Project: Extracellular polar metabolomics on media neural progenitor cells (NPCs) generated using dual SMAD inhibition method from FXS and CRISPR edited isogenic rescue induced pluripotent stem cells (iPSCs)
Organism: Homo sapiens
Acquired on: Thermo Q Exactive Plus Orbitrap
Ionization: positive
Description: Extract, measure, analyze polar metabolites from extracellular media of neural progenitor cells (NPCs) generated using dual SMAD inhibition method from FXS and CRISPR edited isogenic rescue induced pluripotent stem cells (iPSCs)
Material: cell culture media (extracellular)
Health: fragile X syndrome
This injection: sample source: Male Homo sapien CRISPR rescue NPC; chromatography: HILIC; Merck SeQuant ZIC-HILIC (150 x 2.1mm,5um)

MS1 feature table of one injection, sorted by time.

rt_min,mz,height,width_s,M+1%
2.41,172.133,1.8e5,16,-
2.41,221.170,1.8e5,10,-
2.41,188.037,1.7e5,6,-
2.43,239.139,4.5e5,16,-
2.43,194.081,3.2e5,7,-
2.43,256.175,2.4e5,13,-
2.43,131.085,1.7e5,20,-
2.43,222.112,1.2e5,14,-
2.43,174.149,1.0e5,11,-
2.46,133.086,2.3e5,54,-
2.46,577.366,1.8e5,24,-
2.46,189.113,1.3e5,9,-
2.46,194.092,1.3e5,16,-
2.46,177.112,1.2e5,44,-
2.46,116.143,9.4e4,14,-
2.46,140.082,9.4e4,23,-
2.46,849.444,9.3e4,11,-
2.48,296.135,2.6e5,16,-
2.48,204.138,1.8e5,24,-
2.48,182.033,1.6e5,11,-
2.48,635.390,1.5e5,17,-
2.48,141.066,1.5e5,9,-
2.48,153.066,1.3e5,19,-
2.48,183.113,9.4e4,16,-
2.50,114.078,4.4e5,14,-
2.50,114.054,3.6e5,8,-
2.50,114.055,2.2e5,13,-
2.50,189.123,1.3e5,19,-
2.50,228.232,1.0e5,29,-
2.53,201.123,3.1e5,18,-
2.53,101.108,2.3e5,16,-
2.53,481.298,2.2e5,16,-
2.53,724.431,2.1e5,17,-
2.53,241.154,2.0e5,13,-
2.53,489.313,1.9e5,27,-
2.53,467.301,1.8e5,17,72
2.53,488.305,1.8e5,17,-
2.53,279.159,1.6e5,30,-
2.53,576.358,1.4e5,21,-
2.53,356.227,1.4e5,44,-
